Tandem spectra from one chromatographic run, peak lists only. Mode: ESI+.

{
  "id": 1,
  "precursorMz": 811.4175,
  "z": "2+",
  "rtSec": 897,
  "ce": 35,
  "mass": [1223.5519,1222.4723,1221.5055,1166.4423,1165.4371,1164.4109,1066.3781,1065.3835,995.5186,994.3865,793.9637,793.0756,788.8507,788.0683,737.4471,736.5523,728.5085,727.5623,723.4520,722.5936,681.4382,680.4387,679.7380,671.0193,666.9744,666.0687,658.0336,308.1497],
  "intensity": [3,7,10,4,14,17,6,8,2,5,4,9,4,18,16,100,4,6,4,20,2,49,32,3,4,22,2,3]
}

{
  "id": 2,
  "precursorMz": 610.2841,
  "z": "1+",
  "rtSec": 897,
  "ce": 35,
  "mass": [592.2730,591.1707,578.2397,577.2057,449.1873,448.1437,437.2064,436.0721,434.1446,413.1939,404.1462,398.2819,397.2502,380.2318,369.2326,368.1330,366.2183,365.2534,354.2695,348.2211,337.1769,336.2573,236.1640,224.2068,196.1175,195.1827,174.1782],
  "intensity": [4,2,7,23,22,100,2,13,3,2,2,22,98,2,2,12,5,15,1,2,2,2,9,3,2,17,3]
}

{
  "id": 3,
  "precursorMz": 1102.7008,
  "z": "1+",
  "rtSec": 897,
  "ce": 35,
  "mass": [1084.5437,1074.4336,1044.2850,1043.5928,989.3574,971.3674,893.3490,892.2302,874.4155,860.2546,835.3855,666.3032,665.2045,648.2765,647.2901,633.3303,608.2381,607.1843,536.4153,515.1966,505.4019,504.2391,487.1699,486.2526,485.2823,391.1958,372.2283,339.1479],
  "intensity": [31,3,25,4,6,5,6,17,4,5,4,100,74,29,19,7,12,12,3,7,5,9,5,17,13,5,4,6]
}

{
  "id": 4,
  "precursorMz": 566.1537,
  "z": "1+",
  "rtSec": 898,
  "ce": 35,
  "mass": [548.2210,444.8347,444.1727,427.0595,426.3262,409.1197,353.1365,335.0574,268.9418,268.1896,177.0742],
  "intensity": [1,13,3,19,3,3,100,12,36,2,94]
}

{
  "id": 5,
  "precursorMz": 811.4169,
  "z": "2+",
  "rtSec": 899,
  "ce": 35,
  "mass": [1222.5929,1221.4519,1166.4266,1165.4424,1164.4138,1067.4775,1066.4019,1065.3831,995.3753,994.2675,794.0278,793.0222,788.8787,788.0587,780.1678,737.3895,736.5566,727.6131,723.4011,722.5555,713.5541,681.4276,680.4257,679.7285,671.1479,666.1025,421.3522,308.2134],
  "intensity": [11,10,6,16,20,2,7,9,4,5,5,7,6,18,3,20,100,7,6,15,2,3,47,35,3,30,2,4]
}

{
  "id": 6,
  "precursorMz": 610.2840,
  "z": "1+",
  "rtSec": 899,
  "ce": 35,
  "mass": [592.2507,591.3550,578.2514,577.2453,560.2424,449.2631,448.2241,437.2421,436.1407,435.4257,434.1371,413.1719,404.1885,398.1818,397.1984,380.1791,369.1789,368.1306,366.2564,365.1474,348.2476,337.1241,336.1500,236.1617,224.1917,196.1297,195.0625,192.1562],
  "intensity": [3,2,9,24,2,26,100,2,12,1,3,2,3,29,99,2,2,13,6,15,1,1,2,11,2,2,17,2]
}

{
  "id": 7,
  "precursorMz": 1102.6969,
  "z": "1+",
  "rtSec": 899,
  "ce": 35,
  "mass": [1084.5453,1044.3958,989.5024,893.3032,892.3849,860.2231,746.3459,745.3915,666.2913,665.1853,648.2626,647.1599,633.0892,632.2073,608.2390,607.2025,598.2474,537.0931,536.2594,514.4662,505.1650,504.1154,487.0890,486.2413,485.3398,391.2476,339.2873,311.1983],
  "intensity": [33,32,4,13,6,3,3,5,100,69,27,18,5,3,9,9,3,4,3,4,3,4,9,18,11,3,5,3]
}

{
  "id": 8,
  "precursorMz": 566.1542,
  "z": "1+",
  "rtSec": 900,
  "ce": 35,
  "mass": [552.4317,550.3877,538.3679,534.4170,444.8669,444.1570,426.8182,409.0493,353.0322,335.0724,268.9453,177.1913],
  "intensity": [1,1,1,1,14,2,18,2,94,15,38,100]
}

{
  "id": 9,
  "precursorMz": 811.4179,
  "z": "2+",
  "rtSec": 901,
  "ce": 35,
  "mass": [1223.5200,1222.4769,1221.3899,1166.4332,1165.4821,1164.4988,1067.3945,1066.4552,1065.3926,995.4261,793.8950,793.1119,788.9085,788.0443,737.3912,736.5863,728.2722,727.5489,723.4620,722.6013,680.4512,679.7544,671.5096,666.8914,666.1055,657.4455,439.2582,308.2504],
  "intensity": [4,11,9,5,20,16,2,7,9,4,6,5,5,16,28,100,3,8,5,17,56,29,4,4,23,3,3,3]
}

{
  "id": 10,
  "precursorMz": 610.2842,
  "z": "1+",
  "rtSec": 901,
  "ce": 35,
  "mass": [592.3807,591.3322,578.1741,577.1707,560.2924,449.1431,448.1425,437.0947,436.1183,434.1710,413.3084,404.2432,398.2203,397.2040,380.2521,369.1760,368.1464,366.2819,365.2179,348.1818,337.2575,336.2246,236.1684,224.1924,196.1784,195.1423,192.2453,174.2207],
  "intensity": [3,3,9,24,2,23,100,2,14,3,3,2,23,98,3,3,13,5,15,3,2,2,9,3,2,17,2,2]
}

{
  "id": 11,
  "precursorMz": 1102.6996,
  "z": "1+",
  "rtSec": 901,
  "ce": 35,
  "mass": [1084.5020,1044.4526,1043.6888,989.2068,971.4113,893.3628,892.2843,891.3802,834.3704,746.3215,666.3230,665.2311,648.2141,647.2780,632.2725,608.1710,607.3054,536.2889,515.2869,505.2477,487.2858,486.2520,485.1624,456.2610,392.2361,391.3434,340.1421,339.2542],
  "intensity": [33,29,6,6,3,10,9,3,3,5,100,73,28,21,7,9,7,6,5,3,8,22,19,2,6,7,2,11]
}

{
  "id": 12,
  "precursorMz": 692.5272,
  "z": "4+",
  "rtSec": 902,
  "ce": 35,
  "mass": [877.3452,871.2515,868.6671,862.2756,859.1358,858.2740,852.2171,843.7741,840.2952,811.6647,804.0449,797.8002,680.8726,679.1871,678.4251,676.5472,674.8478,673.7544,671.0468,651.5996,647.1784,644.7654,642.7927,632.9412,628.3986,623.1080,615.9646,609.1408],
  "intensity": [100,65,32,27,19,38,17,16,19,19,22,30,19,69,28,35,20,36,20,30,29,21,19,16,17,19,17,21]
}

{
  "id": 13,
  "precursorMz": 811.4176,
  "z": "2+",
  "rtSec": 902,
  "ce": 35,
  "mass": [1223.4672,1222.4658,1221.3947,1166.4497,1165.4305,1164.4636,1067.5059,1066.4482,1065.4133,995.4573,994.4473,793.9487,793.2364,789.0783,788.2508,737.4768,736.6186,728.3906,727.6140,723.4441,722.6903,681.4183,680.4161,679.7682,671.5778,666.8676,666.0961,308.2762],
  "intensity": [3,12,7,6,19,19,4,8,9,4,5,7,5,4,18,27,100,4,6,4,20,3,58,31,3,6,27,3]
}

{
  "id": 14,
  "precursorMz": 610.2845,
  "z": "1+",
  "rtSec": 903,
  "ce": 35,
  "mass": [592.2015,591.2202,578.3126,577.2259,560.2192,449.2680,448.1834,437.2482,436.1329,434.2792,413.1806,404.2684,398.2291,397.2179,380.2227,369.2778,368.2278,366.2259,365.1797,348.2212,337.2045,336.1710,333.2520,236.1313,224.1538,195.1255,192.1001,174.2272],
  "intensity": [2,2,8,22,1,21,100,3,12,3,1,2,22,95,2,2,10,5,12,3,2,2,1,8,2,16,2,3]
}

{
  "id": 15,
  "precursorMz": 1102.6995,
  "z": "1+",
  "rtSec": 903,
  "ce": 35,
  "mass": [1084.5098,1074.4850,1044.2915,989.4000,971.4565,893.2198,892.1941,874.6371,860.1520,750.0815,746.2186,666.3124,665.2266,648.2563,647.1058,633.4233,608.2446,607.2420,505.2327,504.2375,487.2057,486.3172,485.3914,392.2372,391.1248,357.1354,340.0518,339.2465],
  "intensity": [43,3,29,6,4,7,9,3,3,3,3,100,67,25,15,5,10,5,4,4,4,20,14,3,4,3,3,5]
}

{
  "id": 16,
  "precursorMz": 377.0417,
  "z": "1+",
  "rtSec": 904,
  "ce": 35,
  "mass": [359.2180,308.9271,307.9159],
  "intensity": [1,100,69]
}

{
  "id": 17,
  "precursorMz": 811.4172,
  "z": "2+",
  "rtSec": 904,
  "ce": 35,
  "mass": [1359.6077,1223.5103,1222.4692,1221.4976,1166.5757,1165.4597,1164.4150,1066.4001,1065.3451,995.4103,994.3508,794.3688,793.5811,788.3842,787.6708,737.4039,736.6010,727.9908,723.0349,722.3415,680.9518,680.1036,671.5244,666.9416,666.0759,611.6070,538.1664,308.2515],
  "intensity": [2,4,10,9,7,19,17,7,7,4,4,4,8,14,6,26,100,10,16,8,13,71,3,5,21,2,2,3]
}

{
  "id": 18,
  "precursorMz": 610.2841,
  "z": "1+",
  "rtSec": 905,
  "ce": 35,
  "mass": [592.1013,591.1610,578.1918,577.1734,560.2473,449.1843,448.1794,437.1982,436.0773,434.2282,413.2230,404.2988,398.2347,397.1400,380.2536,369.2871,368.1709,366.1801,365.1701,348.2692,337.2689,336.2220,236.1492,224.1765,196.2376,195.1450,192.1933,174.1931],
  "intensity": [3,2,8,20,2,20,100,3,13,3,2,2,24,92,2,3,12,5,14,2,1,2,8,2,2,17,2,3]
}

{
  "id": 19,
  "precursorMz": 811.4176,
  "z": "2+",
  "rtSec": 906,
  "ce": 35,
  "mass": [1223.5452,1222.4719,1221.4622,1166.4463,1165.4631,1164.4443,1136.3761,1066.4171,1065.3749,995.3021,994.3350,793.9272,793.1172,788.9099,788.0261,737.4854,736.5848,728.0842,727.2568,722.9407,722.2944,680.4805,679.6864,666.8401,666.0351,656.9510,439.0978,308.0989],
  "intensity": [2,7,8,6,15,17,2,5,9,3,3,4,7,5,13,15,100,6,2,10,7,46,25,4,23,2,2,2]
}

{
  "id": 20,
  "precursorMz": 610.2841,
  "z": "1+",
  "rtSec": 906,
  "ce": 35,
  "mass": [592.2077,591.3952,578.2490,577.1701,449.1561,448.1524,437.1284,436.0187,434.2004,413.2031,398.2206,397.2051,380.1272,369.2488,368.2733,366.3124,365.2062,348.1599,337.2172,336.1417,334.3303,237.1992,236.1567,224.1415,196.1348,195.1175,192.2151,174.1842],
  "intensity": [3,3,10,21,25,100,4,15,3,2,27,97,2,2,10,5,15,3,2,3,1,2,9,3,1,17,2,3]
}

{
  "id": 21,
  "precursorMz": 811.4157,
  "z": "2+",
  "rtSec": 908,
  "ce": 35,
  "mass": [1223.4504,1222.4724,1221.4586,1166.4678,1165.4507,1164.4568,1067.4116,1066.4080,1065.4020,995.4492,994.3589,793.4990,792.6778,788.9514,788.0663,737.3289,736.5309,728.5744,727.6435,722.9883,722.3244,680.9572,680.0071,666.9169,666.0519,538.2901,456.2029,308.1467],
  "intensity": [3,9,12,4,16,21,2,6,10,3,5,9,4,5,15,15,100,3,7,12,8,14,66,3,22,2,2,4]
}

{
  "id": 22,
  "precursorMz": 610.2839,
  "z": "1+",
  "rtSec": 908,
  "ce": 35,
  "mass": [592.2672,591.3217,578.1957,577.2230,560.2820,449.1756,448.1616,437.2030,436.1131,434.2632,413.1832,404.0732,398.2256,397.2308,380.1628,369.1902,368.1116,366.1895,365.2198,348.1465,337.1653,336.1700,236.1239,224.2451,196.1330,195.1691,192.1843,174.0528],
  "intensity": [3,3,8,22,1,22,100,3,12,3,3,2,23,95,2,2,10,5,13,2,2,2,9,3,2,17,2,3]
}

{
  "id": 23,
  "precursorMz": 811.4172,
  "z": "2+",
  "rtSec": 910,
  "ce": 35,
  "mass": [1358.5118,1223.4929,1222.4995,1221.4794,1166.4739,1165.4868,1164.4421,1067.4987,1066.3840,1065.4290,995.5104,994.3303,793.5336,792.7342,788.9545,788.0916,737.4084,736.5102,727.8155,723.0356,722.2881,681.0375,680.0646,666.4792,665.7812,538.3588,421.2708,308.2349],
  "intensity": [2,2,10,11,4,17,22,2,7,10,3,4,8,2,4,17,24,100,11,14,9,13,73,17,13,3,2,3]
}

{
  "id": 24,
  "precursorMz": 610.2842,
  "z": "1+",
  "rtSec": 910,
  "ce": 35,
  "mass": [592.2259,591.2346,578.3035,577.2366,449.2006,448.1891,437.2213,436.0108,434.1110,413.1158,404.2173,398.2017,397.2343,380.1187,369.2052,368.1230,366.1969,365.1704,354.2901,348.1691,337.2534,336.2653,333.2320,236.1453,224.2452,195.1155,192.2246,174.1702],
  "intensity": [3,3,8,24,23,100,2,15,2,1,2,25,97,2,2,11,5,14,1,2,2,2,2,10,3,19,2,5]
}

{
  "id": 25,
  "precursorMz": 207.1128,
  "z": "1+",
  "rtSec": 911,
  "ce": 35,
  "mass": [198.2558,189.1508,179.0454,163.0902,161.2026,151.1709,145.1266,123.0651,101.1267],
  "intensity": [1,8,1,1,2,100,35,1,2]
}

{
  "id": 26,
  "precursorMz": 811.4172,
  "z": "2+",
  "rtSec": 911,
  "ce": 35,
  "mass": [1222.5420,1221.4873,1166.5413,1165.5015,1164.4493,1136.5078,1066.4189,1065.3983,995.3704,994.3647,793.9484,793.0602,789.0363,788.3707,787.7335,737.4411,736.5963,728.3437,727.6600,723.4159,722.5553,680.9373,680.0416,671.2299,667.0348,666.0956,538.1974,308.1599],
  "intensity": [10,11,4,17,21,2,6,10,4,4,4,8,4,10,7,18,100,5,4,6,18,18,74,3,6,26,3,4]
}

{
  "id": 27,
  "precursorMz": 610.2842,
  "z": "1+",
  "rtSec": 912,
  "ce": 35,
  "mass": [592.1310,591.1618,578.2068,577.1948,449.2578,448.1973,437.2157,436.0909,434.2190,413.3533,404.2636,398.1919,397.2067,380.3265,369.2516,368.1658,366.1901,365.1725,348.3688,337.2283,336.2048,236.1699,224.0949,204.1299,196.2221,195.0867,192.2014,174.2199],
  "intensity": [3,3,8,23,20,100,3,13,3,2,2,22,97,2,3,10,5,12,2,2,2,9,3,1,1,17,2,3]
}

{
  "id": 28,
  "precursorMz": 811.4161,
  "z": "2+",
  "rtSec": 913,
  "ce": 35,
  "mass": [1223.4617,1222.4709,1221.5159,1166.5010,1165.4702,1164.4332,1067.5100,1066.4784,1065.3365,995.3342,994.3023,793.5186,792.8447,788.6573,787.9804,736.9914,736.2316,728.5034,727.7630,723.4448,722.6880,680.9478,680.0778,671.0673,666.4581,665.7789,439.0559,308.2007],
  "intensity": [4,10,9,8,25,21,2,7,11,4,4,12,3,10,13,100,53,4,8,6,18,19,83,3,25,12,2,3]
}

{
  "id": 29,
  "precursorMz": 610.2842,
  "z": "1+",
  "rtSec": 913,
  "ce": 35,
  "mass": [592.2778,591.3228,578.3004,577.1968,560.1735,449.1769,448.1951,437.2484,436.2460,434.2534,413.3210,404.3392,398.2744,397.1623,380.3106,369.3246,368.1591,366.2517,365.1672,354.1444,348.2889,336.1769,236.2415,224.0420,196.1711,195.1093,192.1962,174.2101],
  "intensity": [3,3,8,23,2,23,100,3,12,3,1,2,23,92,3,3,11,5,14,1,3,3,7,2,2,16,2,2]
}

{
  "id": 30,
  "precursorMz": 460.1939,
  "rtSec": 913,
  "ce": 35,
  "mass": [331.2146,313.1683,287.1719],
  "intensity": [7,100,1]
}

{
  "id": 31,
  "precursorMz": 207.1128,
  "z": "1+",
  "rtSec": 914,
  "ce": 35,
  "mass": [198.1396,189.1882,179.1383,165.9078,163.0486,160.8935,151.1135,149.1308,133.1469,119.0033,89.0699],
  "intensity": [2,7,1,3,2,3,100,2,52,1,24]
}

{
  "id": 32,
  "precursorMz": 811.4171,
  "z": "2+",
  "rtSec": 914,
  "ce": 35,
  "mass": [1223.6003,1222.4923,1221.5134,1166.4369,1165.4410,1164.4227,1136.4487,1067.3370,1066.3717,1065.4087,995.5303,994.3259,793.7708,793.0677,788.9359,788.0509,737.7703,736.9388,736.2148,727.4800,723.0358,722.3312,680.9672,680.0688,666.9197,666.1072,538.2585,308.0629],
  "intensity": [4,13,16,6,18,30,3,3,9,13,5,8,5,10,5,22,3,92,65,8,19,7,13,100,6,34,3,4]
}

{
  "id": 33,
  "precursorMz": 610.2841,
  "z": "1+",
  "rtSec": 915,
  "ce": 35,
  "mass": [592.3011,591.2044,578.2106,577.1816,449.1391,448.1608,437.1474,436.2036,435.4688,434.2589,413.2469,404.2071,398.2235,397.1967,380.2125,369.2267,368.1603,366.1801,365.1956,348.2425,337.2202,336.1523,333.1615,236.1676,224.1545,196.2166,195.1309,192.1853],
  "intensity": [3,2,9,24,21,100,2,11,2,3,2,2,24,97,2,2,13,6,11,3,2,2,1,9,3,2,15,2]
}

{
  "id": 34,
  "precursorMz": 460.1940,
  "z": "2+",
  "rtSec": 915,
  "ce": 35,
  "mass": [331.1700,313.1134,287.2296],
  "intensity": [7,100,1]
}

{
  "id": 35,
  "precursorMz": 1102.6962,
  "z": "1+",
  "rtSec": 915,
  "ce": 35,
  "mass": [1084.4746,1044.3000,989.4504,893.3158,892.4517,875.2028,834.2953,746.3475,666.2196,665.1649,648.2723,647.2546,633.2767,620.3500,608.2583,607.3009,599.2030,536.2503,515.2213,514.3332,505.2823,504.3723,487.3604,486.3826,485.3556,392.0560,391.3656,372.2082],
  "intensity": [34,23,5,9,6,8,3,3,100,59,22,18,6,4,10,8,3,5,3,3,3,3,8,11,11,3,5,5]
}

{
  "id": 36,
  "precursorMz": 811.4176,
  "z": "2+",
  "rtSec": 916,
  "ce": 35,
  "mass": [1223.5319,1222.5336,1221.4508,1166.4219,1165.4764,1164.4680,1066.3910,1065.3628,995.4761,994.4389,794.4453,793.5003,792.6215,788.9116,788.1630,780.1864,737.4158,736.6000,728.6294,727.8893,723.5190,722.6913,680.9117,680.0912,666.5342,665.8113,439.2380,308.1833],
  "intensity": [4,11,6,6,19,21,8,9,5,2,2,9,3,5,15,3,29,100,3,7,4,23,18,72,19,13,2,4]
}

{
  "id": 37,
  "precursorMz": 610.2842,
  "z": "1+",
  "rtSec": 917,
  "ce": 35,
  "mass": [592.3018,591.2648,578.2187,577.2180,560.1824,449.2020,448.1823,437.2073,436.1823,435.5067,434.1783,413.2891,404.1785,398.2305,397.2112,380.2361,369.2146,368.1721,366.2900,365.2219,348.1373,337.3160,336.2858,236.2001,224.1805,196.1417,195.1357,174.2249],
  "intensity": [2,2,10,21,2,21,100,3,12,2,3,2,2,24,92,2,2,12,4,14,2,1,3,10,3,2,17,3]
}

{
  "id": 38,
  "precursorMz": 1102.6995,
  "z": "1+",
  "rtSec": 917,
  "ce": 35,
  "mass": [1084.5975,1044.3314,989.2371,971.3751,893.5284,892.4467,891.3253,875.3556,859.6587,746.2640,666.2944,665.1990,648.2883,647.2861,632.2914,608.2190,607.1868,599.1853,536.2158,505.2382,504.0793,487.0941,486.1975,485.4553,372.1746,357.1833,340.2462,339.2791],
  "intensity": [31,27,4,3,6,5,2,2,2,7,100,55,24,16,3,12,5,2,3,4,3,9,13,9,3,5,5,7]
}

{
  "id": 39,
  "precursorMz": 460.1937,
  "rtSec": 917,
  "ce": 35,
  "mass": [442.2971,331.0982,313.1771,287.2003],
  "intensity": [1,8,100,2]
}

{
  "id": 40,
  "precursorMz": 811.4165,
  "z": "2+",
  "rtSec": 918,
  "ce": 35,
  "mass": [1223.5308,1222.5125,1221.4952,1166.4385,1165.4606,1164.4119,1066.4124,1065.4790,995.4836,994.4478,793.8898,793.1019,788.7869,788.1634,780.0480,737.9374,737.3126,736.6382,728.1053,723.4080,722.6415,681.3583,680.4321,679.7117,666.4244,665.7706,657.6128,308.1455],
  "intensity": [5,16,8,7,22,19,7,7,3,4,7,6,6,16,3,6,27,100,5,6,21,6,66,29,24,6,3,5]
}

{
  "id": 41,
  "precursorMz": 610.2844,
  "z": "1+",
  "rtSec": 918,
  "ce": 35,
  "mass": [592.4772,578.3043,577.1968,560.2562,449.2783,448.1681,437.2411,436.2343,434.2943,413.3740,398.3070,397.1880,381.2504,380.2240,369.2442,368.3671,367.7629,366.2512,365.2739,348.3068,337.3326,336.3007,236.1094,224.2209,215.1833,196.1538,195.1311,192.1204],
  "intensity": [2,13,19,1,30,100,5,11,3,2,28,87,1,2,2,9,2,5,12,1,2,2,8,2,1,2,17,2]
}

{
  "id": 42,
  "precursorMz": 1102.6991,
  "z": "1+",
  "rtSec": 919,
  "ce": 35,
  "mass": [1084.5972,1044.4156,1043.4835,989.2423,893.3660,892.3092,875.4966,860.3403,835.2915,834.3494,746.4689,745.6019,666.2239,665.1516,648.2238,647.2123,633.3029,608.2944,607.2318,536.2439,515.3450,505.1158,504.2160,487.2084,486.2355,485.1765,367.2256,339.2684],
  "intensity": [49,34,8,10,10,6,3,3,6,5,4,3,100,72,30,21,3,13,7,4,3,4,7,9,21,8,4,5]
}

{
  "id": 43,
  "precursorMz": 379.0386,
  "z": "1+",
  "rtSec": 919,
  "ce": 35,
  "mass": [310.9154,309.9322],
  "intensity": [100,44]
}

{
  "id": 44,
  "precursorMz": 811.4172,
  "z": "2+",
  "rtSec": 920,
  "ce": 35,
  "mass": [1223.4241,1222.4562,1221.5322,1166.4935,1165.4648,1164.4805,1066.5164,1065.4280,995.5142,994.3579,794.3834,793.5076,788.8365,788.1470,737.4043,736.5972,728.3787,727.6422,723.0110,722.2422,680.9485,680.0771,667.0359,666.2925,665.6499,456.1411,439.2515,308.2133],
  "intensity": [4,13,11,8,20,18,7,6,4,5,3,9,7,17,29,100,5,8,20,7,26,86,4,23,12,3,3,3]
}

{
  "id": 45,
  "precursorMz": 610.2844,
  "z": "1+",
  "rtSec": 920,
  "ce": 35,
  "mass": [592.2108,591.2620,578.1719,577.1991,560.2209,449.1846,448.2005,437.1312,436.0733,434.2305,413.2657,404.1605,398.1980,397.1614,380.2431,369.3052,368.2123,366.1879,365.2059,348.1646,337.1759,336.2444,236.1027,224.1576,196.2238,195.1202,192.2265,174.1419],
  "intensity": [3,3,8,23,2,20,100,3,12,3,2,2,22,93,2,2,10,5,13,2,2,2,9,4,2,17,2,4]
}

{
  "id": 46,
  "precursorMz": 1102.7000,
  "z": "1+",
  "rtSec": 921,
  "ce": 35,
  "mass": [1084.4476,1083.6257,1044.1934,989.5474,971.2734,893.3923,892.4177,891.3650,875.3516,874.3362,860.3347,834.4271,666.1930,665.1971,648.2641,647.1836,638.1918,633.3807,608.3077,607.1786,537.3112,536.2726,514.2023,487.1656,486.2524,485.2253,340.1077,339.1235],
  "intensity": [32,5,29,6,5,10,8,3,4,3,4,4,100,75,27,25,4,3,9,7,5,3,3,3,17,17,3,7]
}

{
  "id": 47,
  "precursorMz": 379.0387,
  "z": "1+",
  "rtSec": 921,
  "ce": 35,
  "mass": [310.9630,309.9751],
  "intensity": [100,72]
}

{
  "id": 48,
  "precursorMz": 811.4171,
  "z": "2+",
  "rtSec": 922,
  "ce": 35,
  "mass": [1223.4958,1222.5360,1221.4441,1166.4644,1165.4321,1164.4138,1136.4753,1067.5088,1066.4418,1065.4050,995.4624,994.3947,794.4490,793.5323,792.7017,788.4648,787.8496,737.4481,736.5972,727.5527,723.4471,722.7021,681.0143,680.0076,671.6722,666.9658,666.0292,308.2916],
  "intensity": [3,9,9,3,14,19,2,2,6,8,2,5,2,7,2,10,8,17,100,6,5,16,10,61,2,4,20,4]
}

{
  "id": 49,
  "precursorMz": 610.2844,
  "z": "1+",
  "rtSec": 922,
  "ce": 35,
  "mass": [592.2366,591.3497,578.2122,577.2410,560.2391,449.2073,448.2073,437.3339,436.1616,434.2424,413.2294,404.2173,398.2234,397.2098,380.1945,369.1833,368.1144,366.2493,365.2397,353.1116,348.2429,336.2379,237.1589,236.1948,224.1788,196.1802,195.1211,174.1365],
  "intensity": [3,2,9,22,1,22,100,2,14,3,2,2,24,98,3,3,11,5,14,1,2,2,1,8,3,2,16,4]
}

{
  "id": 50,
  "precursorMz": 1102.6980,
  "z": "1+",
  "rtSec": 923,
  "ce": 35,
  "mass": [1084.4441,1044.4796,1043.6033,989.1658,893.1671,892.2572,860.2362,835.2423,834.4642,746.2441,666.2692,665.1705,648.3428,647.3326,633.2822,608.3042,607.2383,598.6191,536.1504,515.2968,505.3275,504.0280,487.2238,486.1579,485.3076,391.3458,357.0630,339.2009],
  "intensity": [35,31,10,4,15,9,7,6,5,6,100,72,24,19,4,13,10,4,8,4,6,4,7,19,25,4,4,8]
}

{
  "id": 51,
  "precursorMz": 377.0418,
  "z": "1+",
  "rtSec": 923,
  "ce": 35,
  "mass": [308.9581,307.9740],
  "intensity": [100,65]
}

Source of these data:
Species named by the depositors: Spinacia oleracea
Mass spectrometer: LTQ-FT (Thermo Fisher Scientific)
Sample: cultivar: Nihon; tissue: leaf; organism: Spinacia oleracea; treatment: no film
